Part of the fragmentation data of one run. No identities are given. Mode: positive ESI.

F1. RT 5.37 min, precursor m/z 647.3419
mz = 647.342,337.103,527.398,645.464,645.419,528.393,239.082,325.186,133.081,153.026
rel. int. = 1000,152,42,29,27,23,19,17,17,12

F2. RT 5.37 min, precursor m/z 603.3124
mz = 603.313,601.312,117.085,523.420,215.143,365.141,175.129,601.387,601.428,186.121
rel. int. = 1000,126,112,104,66,51,48,47,47,45

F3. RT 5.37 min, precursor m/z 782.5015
mz = 782.497,779.545,779.415,780.547,780.013,780.424,133.079,283.259,780.923,467.255
rel. int. = 1000,212,207,165,139,125,113,93,81,39

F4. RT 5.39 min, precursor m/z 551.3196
mz = 551.321,549.304,549.371,477.246,451.263,209.120,549.414,221.134,495.261,478.250
rel. int. = 1000,118,83,39,34,24,22,22,22,21

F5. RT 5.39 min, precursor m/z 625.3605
mz = 622.028,545.401,623.032,546.405,540.006,477.988
rel. int. = 1000,244,239,77,66,26

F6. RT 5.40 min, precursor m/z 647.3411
mz = 647.342,337.103,567.447,527.393,175.130,645.461,568.449,133.086,645.414,177.107
rel. int. = 1000,76,34,22,20,20,17,16,14,13

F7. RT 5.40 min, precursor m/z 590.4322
mz = 117.086,175.131,233.172,108.080,137.103,204.152,115.070,146.106,101.093,262.197
rel. int. = 1000,929,636,620,417,193,168,156,154,137

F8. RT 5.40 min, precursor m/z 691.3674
mz = 691.370,133.083,689.468,571.420,365.130,177.108,688.468,687.474,572.413,687.415
rel. int. = 1000,38,31,30,30,18,16,15,13,12

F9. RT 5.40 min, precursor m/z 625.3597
mz = 622.028,545.403,623.032,546.407,540.005,477.991,558.019
rel. int. = 1000,244,242,84,45,24,21

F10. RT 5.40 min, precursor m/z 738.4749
mz = 735.523,735.392,738.474,736.527,736.401,736.900,735.996,133.079,101.090
rel. int. = 1000,633,466,427,278,49,43,42,22

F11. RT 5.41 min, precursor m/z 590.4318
mz = 117.086,175.130,587.414,137.102,233.171,108.080,166.126,588.413,204.151,411.362
rel. int. = 1000,726,684,667,612,598,547,391,323,220

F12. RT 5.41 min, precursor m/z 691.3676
mz = 691.367,571.414,133.081,572.422,689.490,89.053,166.088,177.107,611.471,688.402
rel. int. = 1000,38,18,15,14,13,13,11,10,10

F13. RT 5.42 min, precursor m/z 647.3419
mz = 647.341,337.102,567.440,133.082,527.393,177.109,645.444,568.445,89.054,528.406
rel. int. = 1000,50,41,27,26,22,19,17,14,13

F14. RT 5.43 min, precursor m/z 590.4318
mz = 587.413,117.086,108.080,175.130,588.415,137.101,204.151,233.172,115.070,166.124
rel. int. = 1000,756,686,613,462,345,283,275,208,197

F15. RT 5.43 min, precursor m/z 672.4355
mz = 672.433,589.428,590.430,89.054,133.082,591.433,669.515,177.110,670.454,669.956
rel. int. = 1000,980,419,117,99,95,67,62,58,55

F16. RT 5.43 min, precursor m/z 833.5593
mz = 833.562,831.534,829.604,831.490,830.602,831.978,830.572,832.023,365.134,309.276
rel. int. = 1000,32,27,23,20,20,18,16,15,14

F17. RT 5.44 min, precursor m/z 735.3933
mz = 735.393,615.441,733.493,655.496,309.278,633.468,616.447,634.461,731.514,635.457
rel. int. = 1000,37,18,17,16,12,11,11,9,9

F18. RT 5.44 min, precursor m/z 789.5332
mz = 789.534,787.585,785.552,787.495,787.433,786.561,731.528,310.284,732.516,787.930
rel. int. = 1000,51,23,22,21,20,19,12,11,11

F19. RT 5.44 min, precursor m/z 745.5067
mz = 745.507,743.530,742.481,309.281,310.278,742.548,743.944
rel. int. = 1000,10,8,8,7,6,5

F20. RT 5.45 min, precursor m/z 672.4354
mz = 589.428,590.432,672.437,591.436,670.456,670.360,669.949,669.501,669.426,133.083
rel. int. = 1000,425,409,91,48,47,42,28,28,21

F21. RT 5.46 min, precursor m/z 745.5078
mz = 745.507,743.516,310.278,309.279,743.413,742.488,743.466,742.557,667.395
rel. int. = 1000,13,11,10,9,7,6,5,5

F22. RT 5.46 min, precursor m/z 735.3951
mz = 735.393,309.279,615.442,634.458,655.491,733.511,732.530,731.524,679.484,616.452
rel. int. = 1000,45,36,24,19,17,16,16,13,13

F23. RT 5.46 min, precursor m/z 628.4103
mz = 628.408,545.401,546.403,626.431,177.107,133.081,626.837,325.197,625.933,625.491
rel. int. = 1000,285,195,92,72,69,48,46,46,44

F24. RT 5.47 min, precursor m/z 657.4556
mz = 657.456,310.285
rel. int. = 1000,10

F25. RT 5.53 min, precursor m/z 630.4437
mz = 186.121,215.142,117.087,175.129,157.099,233.173,244.164,81.025,447.290,273.182
rel. int. = 1000,978,745,702,560,362,343,300,268,238

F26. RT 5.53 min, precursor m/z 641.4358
mz = 641.434,325.196,337.104,233.174,137.103,639.885,244.166,175.131,117.093,215.142
rel. int. = 1000,44,41,23,20,18,18,18,14,13

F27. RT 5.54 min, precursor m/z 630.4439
mz = 186.121,215.143,117.086,244.165,233.175,175.131,157.101,447.294,389.255,273.186
rel. int. = 1000,601,468,454,310,291,289,208,206,192

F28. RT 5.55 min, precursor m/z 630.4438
mz = 186.122,215.143,244.165,117.085,157.100,185.113,175.130,389.252,115.069,273.188
rel. int. = 1000,584,430,411,350,305,289,283,269,261

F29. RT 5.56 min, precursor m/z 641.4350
mz = 641.434,325.198,117.086,337.103,639.885,639.418,621.414,108.079,115.071,331.209
rel. int. = 1000,88,60,56,41,37,28,25,24,23

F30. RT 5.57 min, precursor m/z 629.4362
mz = 186.121,185.113,115.070,117.086,215.145,244.165,214.134,175.131,81.024,627.400
rel. int. = 1000,631,591,477,445,412,375,346,331,316

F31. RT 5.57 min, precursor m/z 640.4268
mz = 640.426,325.199,337.104,637.424,149.058,637.466,447.294,338.106,637.944,108.079
rel. int. = 1000,120,114,72,60,38,34,33,31,29

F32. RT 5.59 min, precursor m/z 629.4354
mz = 185.114,627.406,627.902,214.135,115.071,244.164,387.236,117.084,445.281,243.154
rel. int. = 1000,611,411,369,355,304,288,280,227,219

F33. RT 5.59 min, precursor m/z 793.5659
mz = 793.566,791.545,789.560,790.564,184.072,791.505,449.328,790.985,790.519,467.365
rel. int. = 1000,59,52,44,33,31,24,17,13,12

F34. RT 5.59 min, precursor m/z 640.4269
mz = 640.429,325.198,337.102,638.433,637.437,387.235,115.071,637.319,637.948,283.259
rel. int. = 1000,148,74,68,66,34,32,31,28,25

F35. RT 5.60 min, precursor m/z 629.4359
mz = 627.406,626.413,627.905,626.912,185.114,243.157,214.134,215.142,186.122,117.086
rel. int. = 1000,882,608,551,466,370,343,293,262,257

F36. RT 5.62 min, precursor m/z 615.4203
mz = 175.130,87.037,229.140,613.427,615.418,200.117,203.126,612.473,115.071,417.246
rel. int. = 1000,978,661,631,605,550,542,443,369,328

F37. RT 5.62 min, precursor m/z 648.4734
mz = 175.131,117.085,337.102,233.175,108.080,278.990,137.103,99.074,166.126,87.038
rel. int. = 1000,870,850,590,562,416,325,244,186,163

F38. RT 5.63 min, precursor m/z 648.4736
mz = 175.130,117.086,337.103,233.172,108.081,137.102,204.151,166.126,99.074,278.989
rel. int. = 1000,873,749,473,459,449,277,253,202,147

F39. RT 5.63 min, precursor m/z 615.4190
mz = 200.120,87.037,117.086,612.506,81.024,613.431,612.411,203.126,177.109,615.426
rel. int. = 1000,828,438,399,385,378,305,289,287,287

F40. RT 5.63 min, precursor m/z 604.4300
mz = 87.036,117.086,175.129,108.080,365.136,137.103,204.150,233.176,601.421,157.122
rel. int. = 1000,555,465,437,364,283,242,209,193,185

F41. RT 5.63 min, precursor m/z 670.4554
mz = 670.457,667.469,667.502,325.195,365.134,668.463,667.795,668.496,667.985,668.122
rel. int. = 1000,64,57,47,36,35,31,31,26,26

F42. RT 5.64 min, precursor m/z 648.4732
mz = 117.086,175.129,233.173,108.081,204.152,337.103,137.102,166.125,291.216,195.145
rel. int. = 1000,857,626,495,428,427,377,340,220,172

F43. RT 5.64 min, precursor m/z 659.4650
mz = 215.143,186.122,117.086,244.165,175.132,563.380,447.288,157.101,389.248,273.185
rel. int. = 1000,971,807,543,445,435,409,407,399,393

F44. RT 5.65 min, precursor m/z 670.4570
mz = 670.456,667.453,667.788,668.129,668.514,244.161,667.499,186.120,325.199,667.383
rel. int. = 1000,71,55,35,30,28,26,25,25,24

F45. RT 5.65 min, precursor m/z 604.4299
mz = 117.087,87.039,108.079,175.131,137.104,157.120,365.135,233.173,601.445,602.462
rel. int. = 1000,740,677,628,562,424,420,347,333,330

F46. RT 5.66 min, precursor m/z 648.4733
mz = 175.130,117.086,233.173,137.103,108.080,337.104,204.151,166.125,115.070,291.216
rel. int. = 1000,816,718,586,538,438,434,428,252,221

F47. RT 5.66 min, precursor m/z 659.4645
mz = 186.121,117.086,244.165,215.142,273.188,175.131,447.292,233.174,157.099,81.025
rel. int. = 1000,501,496,396,388,333,330,313,309,266

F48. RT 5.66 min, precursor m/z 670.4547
mz = 670.456,667.790,667.459,365.134,366.139,186.121,668.111,668.454,401.218,667.973
rel. int. = 1000,59,45,34,30,27,26,22,20,19

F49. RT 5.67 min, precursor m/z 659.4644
mz = 186.122,175.128,215.143,117.086,244.163,447.292,81.025,233.172,389.249,273.184
rel. int. = 1000,567,563,561,534,451,333,330,319,305

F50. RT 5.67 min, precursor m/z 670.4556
mz = 670.455,667.785,667.448,668.470,365.137,667.493,186.116,197.006,668.123,325.195
rel. int. = 1000,50,43,31,23,23,17,17,16,16

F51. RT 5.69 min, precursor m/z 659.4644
mz = 186.121,117.086,215.145,244.163,175.129,185.114,115.070,657.492,214.136,157.100
rel. int. = 1000,531,520,471,470,465,442,405,395,375

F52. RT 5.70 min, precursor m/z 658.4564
mz = 185.114,186.121,115.071,215.143,214.135,117.086,244.161,273.186,157.100,175.130
rel. int. = 1000,618,462,453,438,429,353,291,258,256

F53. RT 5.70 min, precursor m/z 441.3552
mz = 441.354,361.331,439.353,151.092,425.344,438.340,409.351,427.367,423.327,133.082
rel. int. = 1000,122,70,60,57,50,21,19,18,18

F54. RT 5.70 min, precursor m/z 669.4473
mz = 669.446,667.791,667.452,325.199,365.138,145.119,666.974,117.086,175.129,233.178
rel. int. = 1000,223,157,114,65,37,37,37,37,35

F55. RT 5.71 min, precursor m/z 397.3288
mz = 397.327,395.367,105.066,159.117,395.292,395.316,145.096,310.287,173.127,97.103
rel. int. = 1000,261,39,39,32,31,28,25,24,23

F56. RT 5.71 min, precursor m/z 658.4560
mz = 655.434,655.931,185.114,115.069,656.436,214.135,387.237,175.131,244.163,117.087
rel. int. = 1000,832,708,411,396,348,305,297,272,264

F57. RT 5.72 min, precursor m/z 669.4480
mz = 669.447,667.453,667.791,365.136,667.509,325.199,459.327,227.125,397.222,115.070
rel. int. = 1000,386,363,141,127,107,91,66,64,57

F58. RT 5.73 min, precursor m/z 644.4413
mz = 117.086,175.130,200.118,233.174,87.037,108.080,115.070,99.073,291.216,229.139
rel. int. = 1000,624,574,558,519,380,325,280,268,262

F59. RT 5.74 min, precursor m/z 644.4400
mz = 175.129,117.086,200.118,87.038,229.141,233.174,108.081,166.124,137.103,115.070
rel. int. = 1000,993,771,673,569,509,506,346,331,294

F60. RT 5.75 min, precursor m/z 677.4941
mz = 365.135,117.086,175.130,233.172,337.105,108.082,204.152,262.195,137.103,291.215
rel. int. = 1000,541,536,429,332,306,300,240,232,215

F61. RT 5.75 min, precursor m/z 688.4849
mz = 117.087,244.165,215.142,175.130,186.121,621.418,447.299,389.251,273.185,233.170
rel. int. = 1000,752,737,643,607,513,471,449,416,401

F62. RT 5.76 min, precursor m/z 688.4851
mz = 186.121,117.087,175.131,215.142,244.164,273.186,389.253,447.295,157.100,563.374
rel. int. = 1000,789,731,724,546,526,450,375,305,296

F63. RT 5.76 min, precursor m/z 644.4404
mz = 117.085,87.038,108.080,175.129,200.120,233.171,115.072,137.102,203.125,81.025
rel. int. = 1000,855,754,737,654,606,462,399,323,265

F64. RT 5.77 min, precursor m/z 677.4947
mz = 175.130,233.172,117.086,137.103,108.080,166.125,204.151,365.135,291.217,262.194
rel. int. = 1000,907,845,668,586,521,476,460,317,298

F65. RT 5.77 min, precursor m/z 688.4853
mz = 686.449,686.951,186.121,117.087,215.142,175.130,244.165,447.294,389.251,505.334
rel. int. = 1000,891,839,608,608,519,472,470,376,364

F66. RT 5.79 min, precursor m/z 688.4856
mz = 686.450,686.952,186.120,244.165,117.086,215.143,273.184,175.130,389.252,447.293
rel. int. = 1000,874,254,215,201,190,148,139,139,136

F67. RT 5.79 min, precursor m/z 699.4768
mz = 699.476,697.500,696.998,696.455,117.086,244.165,89.054,215.144,175.129,447.293
rel. int. = 1000,23,20,15,15,15,13,12,12,12

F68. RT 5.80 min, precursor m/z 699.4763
mz = 699.476,697.002,697.503,186.121,175.129,157.099,696.493,215.141,273.187,563.377
rel. int. = 1000,29,24,15,14,14,11,11,10,10

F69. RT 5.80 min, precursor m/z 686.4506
mz = 686.450,186.121,215.142,117.086,244.163,175.129,447.292,185.113,389.250,505.335
rel. int. = 1000,399,351,301,256,243,242,225,211,191

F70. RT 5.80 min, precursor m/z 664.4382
mz = 664.437,662.451,661.958,365.139,661.356,133.083,175.131,177.112,89.054,117.085
rel. int. = 1000,94,53,38,36,36,35,23,23,23

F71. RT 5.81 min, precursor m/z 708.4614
mz = 708.465,365.135,705.482,705.988,706.486,233.170,117.086,175.130,137.102,115.070
rel. int. = 1000,417,143,134,129,107,95,88,88,81

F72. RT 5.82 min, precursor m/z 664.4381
mz = 664.439,662.459,661.958,87.037,117.087,175.128,166.086,661.447,89.052,365.138
rel. int. = 1000,166,87,51,48,39,37,36,34,33

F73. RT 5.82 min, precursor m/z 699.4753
mz = 699.476,697.497,697.959,697.009,117.087,273.184,115.069,99.075,505.335,186.117
rel. int. = 1000,36,26,18,16,11,11,9,9,9

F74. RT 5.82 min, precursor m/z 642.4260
mz = 642.423,117.086,325.199,101.055,640.447,175.130,233.171,99.075,108.079,337.103
rel. int. = 1000,92,77,56,55,53,51,41,41,38

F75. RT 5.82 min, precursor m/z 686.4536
mz = 186.120,686.449,185.113,115.070,215.143,244.165,117.087,214.134,684.453,175.129
rel. int. = 1000,998,953,705,702,689,622,600,527,495

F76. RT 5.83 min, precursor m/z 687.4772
mz = 684.453,684.956,185.112,115.071,186.120,117.087,215.144,244.166,214.134,243.158
rel. int. = 1000,896,685,675,643,600,564,545,540,409

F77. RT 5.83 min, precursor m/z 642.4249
mz = 642.423,117.086,325.199,175.130,108.081,337.103,639.948,640.450,101.054,87.038
rel. int. = 1000,147,103,101,72,69,65,55,51,49

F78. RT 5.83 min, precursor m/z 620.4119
mz = 620.411,540.006,558.016,477.989,393.969,475.996,618.430,617.931,455.986,331.951
rel. int. = 1000,304,101,89,81,67,57,53,48,47

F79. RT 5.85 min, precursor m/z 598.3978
mz = 598.397,515.392,596.420,595.925,89.053,177.108,516.398,133.081,221.137,587.406
rel. int. = 1000,45,38,30,29,26,25,25,16,15

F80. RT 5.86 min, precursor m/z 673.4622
mz = 200.120,87.038,229.142,175.130,287.183,671.501,258.161,117.084,81.025,157.119
rel. int. = 1000,880,688,463,399,381,379,370,363,308

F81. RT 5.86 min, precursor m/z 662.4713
mz = 117.086,87.038,233.172,175.130,108.080,137.103,658.922,659.430,409.264,115.071
rel. int. = 1000,987,699,690,619,498,410,379,344,317

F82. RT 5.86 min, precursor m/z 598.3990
mz = 598.397,515.389,423.367,133.081,596.419,516.392,595.924,595.499,587.910,89.055
rel. int. = 1000,71,51,43,43,43,36,36,26,24

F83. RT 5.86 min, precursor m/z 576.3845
mz = 576.384,337.103,574.405,177.110,221.133,573.906,133.079,89.052,573.414,261.109
rel. int. = 1000,57,43,43,38,34,33,29,28,27

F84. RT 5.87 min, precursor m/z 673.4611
mz = 200.118,87.037,229.139,671.499,203.124,671.452,175.128,673.467,117.086,233.172
rel. int. = 1000,919,863,498,494,457,451,427,389,361

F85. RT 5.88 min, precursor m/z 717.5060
mz = 117.086,186.121,175.130,215.141,244.163,447.293,302.203,233.173,505.338,679.463
rel. int. = 1000,556,553,493,344,315,292,288,263,258

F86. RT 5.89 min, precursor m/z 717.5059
mz = 186.120,117.086,215.143,175.130,244.165,233.173,447.294,273.187,389.252,505.333
rel. int. = 1000,760,713,694,679,551,526,497,471,410

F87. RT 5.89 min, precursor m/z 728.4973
mz = 728.497,337.104,724.967,725.464,724.467,117.087,175.129,725.973,166.125,726.017
rel. int. = 1000,272,261,115,90,62,55,50,43,41

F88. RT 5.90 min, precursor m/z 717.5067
mz = 186.120,215.143,447.293,117.086,175.128,244.164,273.185,505.338,389.251,233.173
rel. int. = 1000,904,798,777,754,706,639,490,488,481

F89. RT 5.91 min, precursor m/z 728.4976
mz = 728.498,724.970,337.103,725.466,175.129,726.022,724.462,117.086,726.519,621.424
rel. int. = 1000,135,76,59,52,43,42,41,35,32

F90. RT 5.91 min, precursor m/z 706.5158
mz = 175.130,233.172,117.086,204.151,108.081,137.103,291.215,262.194,166.125,115.070
rel. int. = 1000,936,729,606,513,499,394,370,355,292

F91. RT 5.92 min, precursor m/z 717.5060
mz = 186.121,215.143,117.086,273.185,244.164,447.293,175.129,389.251,302.206,505.334
rel. int. = 1000,936,701,647,639,607,526,506,427,368

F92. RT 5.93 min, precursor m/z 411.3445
mz = 411.344,409.340
rel. int. = 1000,5

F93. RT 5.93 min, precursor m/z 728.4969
mz = 728.497,724.971,175.130,117.085,233.175,725.467,726.018,726.521,215.147,186.122
rel. int. = 1000,50,40,38,33,31,30,28,23,20

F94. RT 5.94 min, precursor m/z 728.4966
mz = 728.497,175.129,117.087,724.966,726.022,233.173,137.102,215.146,505.334,726.519
rel. int. = 1000,64,57,51,42,38,28,28,28,28

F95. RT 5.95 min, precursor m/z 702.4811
mz = 175.129,117.086,108.080,233.173,137.102,115.070,166.125,87.037,204.151,262.194
rel. int. = 1000,883,655,639,577,405,372,360,338,291

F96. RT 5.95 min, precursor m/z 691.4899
mz = 87.038,117.087,233.172,108.080,175.130,137.102,157.119,166.127,689.487,115.073
rel. int. = 1000,785,770,540,514,430,355,312,292,274

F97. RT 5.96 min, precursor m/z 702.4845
mz = 175.130,87.037,117.086,233.173,108.080,137.103,204.151,166.124,229.139,200.120
rel. int. = 1000,767,752,656,621,611,479,393,362,339

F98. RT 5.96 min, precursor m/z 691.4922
mz = 87.038,117.086,233.173,175.129,166.124,99.073,291.212,115.070,137.104,108.080
rel. int. = 1000,821,697,589,455,399,329,305,300,202

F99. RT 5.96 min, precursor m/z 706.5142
mz = 175.129,233.174,117.086,108.081,115.071,137.102,204.152,166.124,87.038,365.135
rel. int. = 1000,739,590,471,398,392,385,359,324,287

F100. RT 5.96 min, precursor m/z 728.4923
mz = 728.496,117.086,108.081,175.131,233.173,215.146,273.186,115.070,244.165,726.509
rel. int. = 1000,105,91,91,76,71,60,52,51,50

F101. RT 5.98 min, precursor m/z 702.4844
mz = 200.120,117.086,87.038,233.173,175.130,229.142,81.024,258.161,108.080,101.090
rel. int. = 1000,863,838,667,617,526,346,342,334,330

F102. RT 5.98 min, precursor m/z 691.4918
mz = 175.131,117.086,108.080,87.037,137.102,233.173,115.069,99.074,166.124,157.117
rel. int. = 1000,828,781,665,602,460,427,407,381,341

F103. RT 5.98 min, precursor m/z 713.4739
mz = 713.475,186.121,215.144,175.128,621.424,87.036,115.072,505.333,185.111,563.374
rel. int. = 1000,121,115,94,89,80,77,70,65,64

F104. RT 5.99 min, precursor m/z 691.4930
mz = 689.518,175.129,87.038,117.085,233.173,166.124,157.118,137.103,115.070,291.217
rel. int. = 1000,813,717,608,577,337,287,268,265,255

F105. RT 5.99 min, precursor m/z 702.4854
mz = 87.038,200.120,229.141,175.130,81.023,117.086,203.124,261.167,233.172,417.246
rel. int. = 1000,733,488,467,388,373,347,333,328,324

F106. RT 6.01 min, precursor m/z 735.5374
mz = 733.544,117.086,233.173,175.129,137.101,204.152,166.126,262.193,115.070,108.080
rel. int. = 1000,314,272,261,170,167,164,129,117,105

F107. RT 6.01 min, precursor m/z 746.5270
mz = 744.842,186.122,117.086,175.131,273.186,244.164,215.144,621.423,233.172,563.372
rel. int. = 1000,792,588,524,482,471,469,377,282,263

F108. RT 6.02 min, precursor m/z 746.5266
mz = 117.086,744.843,186.122,244.165,175.130,215.142,273.187,447.294,302.206,233.173
rel. int. = 1000,926,820,784,691,686,683,614,541,528

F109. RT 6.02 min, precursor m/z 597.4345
mz = 597.433,515.391,516.397,517.398,451.366,406.353
rel. int. = 1000,940,246,41,20,19

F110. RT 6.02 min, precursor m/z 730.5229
mz = 233.172,108.080,166.123,175.130,117.086,137.102,728.499,157.117,115.069,215.145
rel. int. = 1000,776,769,744,718,592,465,455,349,336

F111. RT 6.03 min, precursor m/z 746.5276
mz = 186.120,117.086,244.164,273.186,215.141,175.130,744.843,302.208,505.333,389.251
rel. int. = 1000,957,925,848,807,806,767,622,502,492

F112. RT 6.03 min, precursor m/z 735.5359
mz = 233.172,175.130,117.086,137.103,108.080,204.152,166.124,291.216,115.070,262.193
rel. int. = 1000,974,928,613,547,515,442,397,375,342

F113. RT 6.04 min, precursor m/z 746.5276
mz = 186.121,215.143,117.086,244.164,273.186,175.130,302.206,744.845,447.292,233.173
rel. int. = 1000,817,715,711,671,582,543,490,455,387

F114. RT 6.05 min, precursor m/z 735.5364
mz = 175.130,117.086,233.173,108.081,137.103,204.152,166.124,291.216,262.194,115.070
rel. int. = 1000,820,768,646,478,417,410,386,328,316

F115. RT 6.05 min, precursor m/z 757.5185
mz = 757.517,755.541,755.039,244.164,117.086,447.289,755.593,233.172,215.142,505.335
rel. int. = 1000,35,29,16,15,14,13,12,11,11

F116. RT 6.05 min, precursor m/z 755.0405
mz = 755.042,175.129,621.417,117.086,233.170,244.165,273.183,505.336,679.458,215.142
rel. int. = 1000,706,538,530,477,477,453,426,345,343

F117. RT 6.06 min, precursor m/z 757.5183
mz = 757.518,755.041,755.540,117.086,273.185,215.142,389.254,175.130,302.707,186.121
rel. int. = 1000,45,41,17,13,11,10,9,8,8

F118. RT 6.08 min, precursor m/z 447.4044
mz = 313.309,85.095,255.267,197.225,117.087,113.128,99.111,447.403,127.145,141.161
rel. int. = 1000,950,920,818,805,719,707,650,583,571

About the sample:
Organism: Homo sapiens
Instrument: maXis
Study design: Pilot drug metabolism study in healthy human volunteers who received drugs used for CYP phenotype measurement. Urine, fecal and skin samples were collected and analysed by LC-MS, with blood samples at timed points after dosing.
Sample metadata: material: skin; clinical group: healthy
Title: DrugMetabolism
MassIVE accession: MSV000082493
